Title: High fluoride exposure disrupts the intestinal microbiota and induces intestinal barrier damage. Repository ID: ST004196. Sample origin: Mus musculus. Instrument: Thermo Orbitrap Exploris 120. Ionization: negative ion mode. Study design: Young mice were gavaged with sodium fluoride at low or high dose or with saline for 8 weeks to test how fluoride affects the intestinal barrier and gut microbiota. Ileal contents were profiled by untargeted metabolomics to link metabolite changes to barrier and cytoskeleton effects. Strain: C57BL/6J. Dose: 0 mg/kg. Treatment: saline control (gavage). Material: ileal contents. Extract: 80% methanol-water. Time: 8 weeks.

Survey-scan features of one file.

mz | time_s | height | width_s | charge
393.1943 | 245 | 1.7e6 | 7 | -
360.1473 | 245 | 1.6e6 | 5 | -
409.2586 | 245 | 1.2e6 | 3 | -
583.2161 | 245 | 9.8e5 | 3 | -
422.2619 | 245 | 8.2e5 | 3 | -
551.3316 | 245 | 7.0e5 | 3 | -
531.2605 | 245 | 6.9e5 | 9 | -
504.2351 | 245 | 5.4e5 | 3 | -
297.1267 | 245 | 5.3e5 | 6 | -
429.1935 | 245 | 4.8e5 | 2 | -
480.2944 | 246 | 1.0e6 | 3 | -
489.3215 | 246 | 7.7e5 | 2 | -
455.2641 | 246 | 6.1e5 | 3 | -
501.2155 | 246 | 6.0e5 | 10 | -
934.5333 | 246 | 2.8e6 | 3 | 1
275.0952 | 246 | 1.3e6 | 3 | -
362.1633 | 246 | 2.7e6 | 5 | 1
599.3573 | 246 | 2.2e6 | 2 | 1
554.3132 | 246 | 1.0e6 | 2 | 1
985.6458 | 246 | 8.7e5 | 2 | -
613.1958 | 246 | 5.0e5 | 4 | -
187.8605 | 246 | 6.4e5 | 8 | -
351.0901 | 246 | 5.7e5 | 3 | -
111.0198 | 246 | 5.4e5 | 13 | -
513.2063 | 246 | 5.3e5 | 3 | -
457.2355 | 246 | 4.9e5 | 3 | -
199.0971 | 247 | 1.3e6 | 3 | -
455.1341 | 247 | 1.2e6 | 2 | -
987.6599 | 247 | 6.5e5 | 2 | -
415.1965 | 247 | 5.5e5 | 3 | -
512.5671 | 247 | 5.2e5 | 1 | -
269.1389 | 247 | 5.1e5 | 3 | -
952.5431 | 247 | 5.1e5 | 3 | -
514.3330 | 247 | 5.0e5 | 4 | -
75.0086 | 247 | 1.6e6 | 57 | -
365.2321 | 247 | 1.2e6 | 2 | -
612.1931 | 247 | 8.5e5 | 5 | -
772.4116 | 247 | 6.4e5 | 3 | -
407.2793 | 247 | 1.9e6 | 3 | 1
501.2879 | 247 | 1.5e6 | 5 | -
482.2572 | 247 | 9.1e5 | 5 | -
439.2693 | 247 | 8.8e5 | 10 | -
164.8358 | 247 | 5.3e5 | 8 | -
313.1074 | 248 | 2.3e6 | 3 | 1
296.1099 | 248 | 1.2e6 | 9 | -
826.3826 | 248 | 1.2e6 | 2 | 1
349.0838 | 248 | 6.3e5 | 2 | -
376.1027 | 248 | 5.3e5 | 2 | -
487.2721 | 248 | 4.5e5 | 6 | -
479.2998 | 248 | 4.7e5 | 4 | -
610.3591 | 248 | 8.6e5 | 2 | -
419.2425 | 248 | 6.0e5 | 4 | -
129.0191 | 248 | 5.3e5 | 12 | -
395.2066 | 248 | 4.9e5 | 3 | -
195.8105 | 248 | 1.8e6 | 9 | -
562.3485 | 248 | 1.0e6 | 2 | 1
535.3735 | 248 | 9.4e5 | 2 | 1
199.8045 | 249 | 1.2e6 | 9 | -
629.2225 | 249 | 6.8e5 | 3 | 1
279.1232 | 249 | 6.7e5 | 2 | -
511.3263 | 249 | 6.7e5 | 10 | -
549.3173 | 249 | 5.6e5 | 2 | -
417.1564 | 249 | 4.6e5 | 2 | -
499.2722 | 249 | 3.8e6 | 6 | -
467.2102 | 249 | 2.2e6 | 3 | 1
521.3222 | 249 | 1.5e6 | 3 | -
469.2250 | 249 | 1.1e6 | 4 | 1
569.2993 | 249 | 7.4e5 | 2 | -
462.2844 | 249 | 5.5e5 | 3 | -
381.2271 | 249 | 8.7e5 | 3 | 1
290.1424 | 249 | 8.0e5 | 3 | -
379.2117 | 249 | 6.9e5 | 3 | -
441.2481 | 249 | 5.7e5 | 3 | 1
557.3053 | 249 | 5.7e5 | 2 | -
295.6085 | 249 | 3.5e6 | 14 | -
688.2995 | 249 | 1.9e6 | 3 | -
393.0638 | 249 | 1.4e6 | 5 | -
253.0501 | 249 | 5.9e5 | 2 | -
555.1862 | 249 | 5.8e5 | 3 | -
503.2998 | 249 | 5.0e5 | 6 | -
673.2884 | 249 | 4.6e5 | 3 | -
320.1496 | 250 | 8.0e5 | 2 | -
957.6044 | 250 | 5.8e5 | 2 | 1
411.2376 | 250 | 4.6e5 | 6 | -
922.5701 | 250 | 1.6e6 | 3 | 1
521.2746 | 250 | 1.5e6 | 2 | 1
918.5926 | 250 | 1.2e6 | 2 | 1
284.1496 | 250 | 4.8e5 | 3 | -
938.5623 | 250 | 2.3e6 | 4 | 1
551.2849 | 250 | 2.2e6 | 2 | 1
365.2323 | 250 | 1.1e6 | 3 | 1
625.3943 | 250 | 1.1e6 | 2 | 1
572.3256 | 250 | 1.0e6 | 4 | 1
689.3047 | 250 | 6.3e5 | 3 | -
437.2532 | 250 | 5.5e5 | 4 | -
591.3191 | 250 | 4.7e5 | 3 | -
486.2701 | 251 | 1.0e6 | 4 | -
460.2719 | 251 | 8.7e5 | 2 | 1
491.2621 | 251 | 8.4e5 | 3 | 1
529.2840 | 251 | 7.7e5 | 8 | -
199.1335 | 251 | 6.1e5 | 3 | -
591.2489 | 251 | 1.2e6 | 4 | 1
442.2798 | 251 | 6.3e5 | 3 | -
845.5403 | 251 | 1.4e6 | 2 | 1
544.2574 | 251 | 1.4e6 | 4 | -
487.3049 | 251 | 5.0e5 | 3 | 1
508.7572 | 251 | 2.9e6 | 5 | 2
888.5821 | 251 | 1.8e6 | 2 | 1
519.3433 | 251 | 1.4e6 | 2 | 1
287.6110 | 251 | 1.0e6 | 13 | -
561.2801 | 251 | 9.1e5 | 3 | 1
486.2505 | 251 | 6.0e5 | 3 | -
541.2099 | 251 | 5.8e5 | 4 | -
993.6117 | 251 | 5.5e5 | 3 | 1
457.2355 | 251 | 5.4e5 | 2 | -
387.2377 | 251 | 4.7e5 | 6 | -
720.8980 | 251 | 4.6e5 | 2 | 2
507.2008 | 251 | 4.6e5 | 3 | -
690.3154 | 252 | 3.2e6 | 3 | 1
473.2218 | 252 | 1.3e6 | 4 | 1
489.3213 | 252 | 9.6e5 | 3 | 1
549.3056 | 252 | 8.6e5 | 3 | -
236.0956 | 252 | 8.1e5 | 4 | -
581.7856 | 252 | 7.5e5 | 3 | 2
507.7495 | 252 | 7.3e5 | 5 | 2
539.3213 | 252 | 6.5e5 | 3 | 1
346.1684 | 252 | 5.2e5 | 3 | -
197.1542 | 252 | 1.6e6 | 2 | 1
643.3256 | 252 | 8.8e5 | 3 | -
533.2779 | 252 | 7.1e5 | 8 | -
605.3076 | 252 | 6.0e5 | 2 | -
529.7726 | 252 | 5.5e5 | 2 | -
563.3333 | 252 | 5.3e5 | 2 | 1
529.2691 | 252 | 4.7e5 | 1 | -
481.3161 | 252 | 2.2e6 | 3 | 1
519.3078 | 252 | 1.8e6 | 2 | 1
500.2744 | 252 | 1.4e6 | 2 | -
916.5770 | 252 | 8.8e5 | 2 | 1
398.2535 | 252 | 8.0e5 | 2 | -
581.2019 | 252 | 7.4e5 | 2 | 1
242.1393 | 252 | 6.9e5 | 2 | -
540.2992 | 252 | 6.2e5 | 2 | -
231.9312 | 252 | 5.3e5 | 10 | -
527.3199 | 252 | 5.3e5 | 2 | -
656.3637 | 252 | 5.2e5 | 2 | -
546.2554 | 253 | 1.3e6 | 7 | 1
285.1700 | 253 | 1.0e6 | 4 | -
543.2639 | 253 | 9.9e5 | 4 | 2
721.2448 | 253 | 7.2e5 | 2 | 1
592.2209 | 253 | 5.9e5 | 3 | 1
613.3214 | 253 | 4.8e5 | 3 | -
570.3093 | 253 | 3.7e6 | 7 | 1
496.3265 | 253 | 3.1e6 | 2 | 1
536.3210 | 253 | 8.9e5 | 2 | 1
489.2490 | 253 | 7.1e5 | 2 | -
603.2924 | 253 | 5.3e5 | 2 | -
541.2449 | 253 | 4.9e5 | 3 | 1
991.5929 | 253 | 1.0e6 | 2 | 1
495.2594 | 253 | 8.5e5 | 8 | -
283.1545 | 253 | 7.8e5 | 3 | -
580.7786 | 253 | 6.4e5 | 2 | 2
393.2634 | 253 | 6.1e5 | 4 | -
505.2435 | 253 | 4.9e5 | 4 | -
255.1595 | 254 | 3.1e6 | 2 | 1
269.1387 | 254 | 1.5e6 | 2 | 1
376.1787 | 254 | 1.4e6 | 5 | -
589.2327 | 254 | 1.2e6 | 4 | -
286.1651 | 254 | 9.9e5 | 3 | -
358.2048 | 254 | 6.3e5 | 2 | -
561.3087 | 254 | 2.1e6 | 5 | 1
462.2850 | 254 | 7.3e5 | 3 | 1
388.1786 | 254 | 5.5e5 | 7 | -
364.1789 | 254 | 5.5e5 | 5 | -
593.2643 | 254 | 5.0e5 | 2 | -
639.2982 | 254 | 4.7e5 | 4 | -
583.3127 | 254 | 2.5e6 | 2 | 1
333.1910 | 254 | 1.6e6 | 2 | 1
888.5826 | 254 | 1.6e6 | 1 | 1
529.7718 | 254 | 1.1e6 | 2 | -
442.1889 | 254 | 7.9e5 | 4 | -
465.2482 | 254 | 7.5e5 | 8 | -
947.3327 | 254 | 6.4e5 | 3 | 1
965.6052 | 254 | 6.2e5 | 2 | -
977.5737 | 254 | 5.8e5 | 2 | -
929.6076 | 254 | 4.7e5 | 1 | -
451.2695 | 255 | 1.3e6 | 2 | -
586.3378 | 255 | 1.2e6 | 2 | -
374.1632 | 255 | 1.0e6 | 4 | -
500.7596 | 255 | 8.1e5 | 2 | -
369.1909 | 255 | 7.7e5 | 2 | -
643.2386 | 255 | 7.6e5 | 2 | -
419.2428 | 255 | 7.3e5 | 2 | -
499.7515 | 255 | 6.2e5 | 1 | -
455.2912 | 255 | 5.9e5 | 2 | -
583.2174 | 255 | 5.7e5 | 2 | -
297.6148 | 255 | 3.8e6 | 14 | 2
494.2566 | 255 | 3.3e6 | 5 | -
592.2616 | 255 | 1.6e6 | 4 | -
363.2163 | 255 | 8.1e5 | 4 | -
535.3050 | 255 | 7.0e5 | 1 | -
415.1958 | 255 | 6.6e5 | 2 | -
245.5640 | 255 | 5.1e5 | 3 | -
365.2323 | 255 | 2.5e6 | 2 | -
199.9963 | 255 | 1.3e6 | 1 | -
412.1785 | 255 | 1.3e6 | 3 | -
544.2396 | 255 | 1.3e6 | 3 | -
401.1625 | 255 | 9.2e5 | 2 | -
501.2880 | 255 | 2.6e6 | 4 | -
514.5888 | 255 | 2.0e6 | 3 | -
559.2942 | 255 | 1.5e6 | 6 | -
492.2413 | 255 | 1.2e6 | 3 | -
281.1388 | 255 | 1.2e6 | 3 | -
128.0099 | 255 | 5.0e5 | 9 | -
515.2456 | 256 | 2.9e6 | 2 | -
213.1126 | 256 | 1.6e6 | 1 | -
515.2214 | 256 | 1.4e6 | 3 | -
582.2713 | 256 | 1.2e6 | 7 | -
208.5788 | 256 | 9.3e5 | 2 | -
556.3296 | 256 | 7.1e5 | 3 | -
415.1785 | 256 | 6.7e5 | 3 | -
515.2353 | 256 | 3.7e6 | 4 | -
409.1888 | 256 | 2.4e6 | 8 | -
128.5688 | 256 | 1.1e6 | 4 | -
128.8224 | 256 | 9.3e5 | 2 | -
512.2428 | 256 | 8.8e5 | 3 | -
452.2999 | 256 | 6.4e5 | 3 | -
128.5721 | 256 | 3.6e6 | 4 | -
491.2632 | 256 | 3.5e6 | 2 | -
494.3104 | 256 | 2.5e6 | 3 | 1
484.2735 | 256 | 2.4e6 | 4 | -
391.1779 | 256 | 1.3e6 | 7 | -
397.0227 | 256 | 1.1e6 | 4 | -
639.1487 | 256 | 7.7e5 | 3 | -
537.2694 | 256 | 7.5e5 | 3 | -
135.8946 | 256 | 5.8e5 | 2 | -
963.5974 | 257 | 2.6e6 | 3 | 1
936.5483 | 257 | 1.9e6 | 6 | -
465.2481 | 257 | 7.4e5 | 5 | -
502.2909 | 257 | 7.0e5 | 3 | -
560.2984 | 257 | 6.7e5 | 3 | -
615.2119 | 257 | 2.1e6 | 3 | 1
529.2692 | 257 | 1.7e6 | 3 | 2
220.0769 | 257 | 1.2e6 | 2 | -
598.2131 | 257 | 1.2e6 | 5 | -
410.1925 | 257 | 8.7e5 | 6 | -
513.9892 | 257 | 7.5e5 | 3 | -
297.1280 | 257 | 7.4e5 | 4 | -
662.2145 | 257 | 6.6e5 | 6 | -
615.3392 | 257 | 6.1e5 | 3 | -
368.1528 | 257 | 5.3e5 | 3 | -
208.0770 | 257 | 3.4e6 | 24 | -
492.2667 | 257 | 1.1e6 | 2 | -
564.2251 | 257 | 9.0e5 | 5 | -
108.8445 | 257 | 7.1e5 | 1 | -
522.2790 | 257 | 6.6e5 | 3 | -
487.3055 | 257 | 1.1e6 | 2 | -
500.7596 | 258 | 1.8e6 | 3 | 2
506.3118 | 258 | 1.7e6 | 3 | -
443.2562 | 258 | 1.3e6 | 3 | -
937.5516 | 258 | 1.2e6 | 6 | -
257.1752 | 258 | 1.1e6 | 4 | -
364.1784 | 258 | 6.6e5 | 2 | -
872.5876 | 258 | 1.2e6 | 2 | 1
815.5654 | 258 | 7.3e5 | 1 | -
465.3226 | 258 | 5.8e5 | 2 | -
259.0823 | 258 | 5.6e5 | 2 | -
564.3645 | 258 | 3.1e6 | 2 | 1
501.2881 | 258 | 1.8e6 | 3 | -
425.2531 | 258 | 5.3e5 | 2 | -
557.7804 | 258 | 1.2e6 | 2 | -
511.3265 | 258 | 1.1e6 | 3 | -
541.2466 | 258 | 7.6e5 | 4 | -
558.3065 | 258 | 7.0e5 | 2 | -
400.2692 | 258 | 6.6e5 | 2 | -
519.3437 | 259 | 2.3e6 | 3 | -
225.0610 | 259 | 7.9e5 | 10 | -
439.2688 | 259 | 1.2e6 | 4 | 1
343.1541 | 259 | 1.1e6 | 2 | -
557.2996 | 259 | 9.2e5 | 2 | -
236.0797 | 259 | 6.5e5 | 1 | -
870.5708 | 259 | 6.3e5 | 2 | -
452.3003 | 259 | 2.5e6 | 2 | 1
551.3341 | 259 | 1.4e6 | 2 | 1
571.3148 | 259 | 1.3e6 | 3 | 1
635.2631 | 259 | 8.6e5 | 2 | -
959.5653 | 259 | 7.3e5 | 2 | -
621.2463 | 259 | 6.8e5 | 2 | -
162.8387 | 259 | 6.0e5 | 3 | -
539.3216 | 260 | 3.6e6 | 3 | 1
528.2634 | 260 | 2.2e6 | 2 | 2
564.7884 | 260 | 2.0e6 | 2 | -
925.5772 | 260 | 1.7e6 | 2 | 1
562.2107 | 260 | 1.6e6 | 3 | 1
998.6304 | 260 | 9.8e5 | 1 | -
690.3153 | 260 | 7.6e5 | 4 | -
950.5277 | 260 | 5.8e5 | 2 | -
525.2791 | 260 | 5.7e5 | 3 | -
360.2206 | 260 | 5.5e5 | 2 | -
485.2753 | 260 | 1.1e6 | 6 | -
961.5805 | 260 | 1.0e6 | 2 | 1
489.2336 | 260 | 7.1e5 | 2 | -
927.5908 | 260 | 6.6e5 | 2 | -
810.3042 | 260 | 5.2e5 | 3 | -
503.3006 | 260 | 4.9e5 | 6 | -
920.5537 | 260 | 3.3e6 | 2 | 1
650.2987 | 260 | 2.9e6 | 4 | 1
419.2428 | 260 | 9.9e5 | 4 | -
868.5558 | 260 | 6.8e5 | 1 | -
153.8682 | 260 | 6.7e5 | 5 | -
525.2514 | 260 | 6.2e5 | 7 | -
506.2573 | 260 | 5.6e5 | 3 | -
313.1438 | 260 | 9.9e5 | 2 | -
316.1580 | 260 | 8.0e5 | 3 | -
449.2534 | 260 | 5.4e5 | 5 | -
460.2693 | 260 | 4.8e5 | 2 | -
565.3012 | 261 | 1.9e6 | 2 | 1
499.7518 | 261 | 1.7e6 | 3 | 2
809.3011 | 261 | 1.0e6 | 3 | -
474.2598 | 261 | 5.2e5 | 1 | -
549.3033 | 261 | 4.7e5 | 5 | -
450.2850 | 261 | 2.6e6 | 2 | 1
199.8045 | 261 | 1.3e6 | 6 | -
811.5348 | 261 | 1.2e6 | 2 | 1
594.3651 | 261 | 1.0e6 | 3 | 1
640.3692 | 261 | 1.0e6 | 2 | 1
225.1128 | 261 | 8.1e5 | 2 | -
359.1522 | 261 | 6.9e5 | 3 | -
367.1762 | 261 | 6.3e5 | 4 | -
509.3106 | 261 | 5.6e5 | 5 | -
285.1128 | 261 | 5.5e5 | 3 | -
514.5927 | 261 | 4.9e5 | 1 | -
497.2574 | 261 | 4.7e5 | 3 | -
128.0099 | 261 | 4.7e5 | 7 | -
583.2728 | 261 | 4.7e5 | 1 | -
277.7695 | 261 | 4.5e5 | 2 | -
197.8075 | 261 | 2.4e6 | 3 | -
195.8104 | 261 | 1.8e6 | 6 | -
271.1546 | 261 | 1.1e6 | 3 | -
585.3270 | 261 | 6.8e5 | 1 | -
503.2307 | 261 | 5.3e5 | 5 | -
405.2634 | 262 | 3.1e6 | 3 | 1
89.0242 | 262 | 2.7e6 | 20 | -
288.6188 | 262 | 2.2e6 | 13 | 2
813.5478 | 262 | 7.0e5 | 3 | 1
431.1368 | 262 | 6.5e5 | 4 | -
677.3464 | 262 | 4.9e5 | 3 | 1
561.2735 | 262 | 4.8e5 | 4 | -
397.1861 | 262 | 3.2e6 | 2 | 1
425.2534 | 262 | 1.4e6 | 2 | 1
815.5651 | 262 | 1.2e6 | 2 | 1
639.3007 | 262 | 8.0e5 | 6 | 1
379.1209 | 262 | 6.6e5 | 9 | -
675.2841 | 262 | 5.3e5 | 3 | 1
155.8653 | 262 | 4.9e5 | 3 | -
393.1940 | 262 | 2.1e6 | 5 | 1
112.9854 | 262 | 7.5e5 | 85 | -
379.2479 | 262 | 4.8e5 | 3 | -
369.1910 | 262 | 4.6e5 | 3 | -
345.2272 | 262 | 2.6e6 | 2 | 1
461.1261 | 262 | 1.6e6 | 2 | 1
831.5600 | 262 | 1.6e6 | 2 | -
510.2521 | 262 | 1.2e6 | 5 | 1
426.1945 | 262 | 1.2e6 | 3 | 1
492.2959 | 262 | 7.1e5 | 4 | -
420.2425 | 262 | 7.0e5 | 5 | -
582.2927 | 262 | 6.5e5 | 3 | -
407.2066 | 262 | 5.1e5 | 2 | -
773.5184 | 262 | 5.0e5 | 1 | 1
876.4904 | 262 | 4.6e5 | 1 | -
547.3852 | 263 | 3.7e6 | 2 | 1
464.3010 | 263 | 2.6e6 | 3 | -
537.3057 | 263 | 1.9e6 | 3 | 1
565.3485 | 263 | 1.6e6 | 2 | 1
377.2323 | 263 | 8.1e5 | 2 | -
606.3193 | 263 | 6.4e5 | 2 | 1
670.2673 | 263 | 4.8e5 | 5 | -
283.1545 | 263 | 2.8e6 | 3 | 1
411.2378 | 263 | 8.8e5 | 3 | 1
578.2417 | 263 | 8.4e5 | 3 | 1
567.3163 | 263 | 7.8e5 | 3 | -
341.1960 | 263 | 7.7e5 | 2 | -
505.3282 | 263 | 6.6e5 | 3 | -
354.1913 | 263 | 6.4e5 | 2 | -
647.2663 | 263 | 5.9e5 | 5 | -
789.5145 | 263 | 5.7e5 | 2 | -
503.3366 | 263 | 5.3e5 | 4 | 1
411.0679 | 263 | 4.8e5 | 4 | -
553.3370 | 263 | 2.4e6 | 3 | 1
393.2632 | 263 | 6.3e5 | 3 | 1
582.7927 | 263 | 5.2e5 | 3 | 2
313.1192 | 263 | 4.6e5 | 2 | -
993.6075 | 264 | 9.5e5 | 3 | -
519.2942 | 264 | 4.8e5 | 4 | -
536.2768 | 264 | 4.6e5 | 3 | -
980.5395 | 264 | 1.7e6 | 2 | 1
542.3144 | 264 | 1.6e6 | 2 | 1
989.6299 | 264 | 1.5e6 | 1 | 1
405.1876 | 264 | 1.5e6 | 2 | 1
544.7780 | 264 | 9.4e5 | 2 | 1
556.2962 | 264 | 8.2e5 | 3 | -
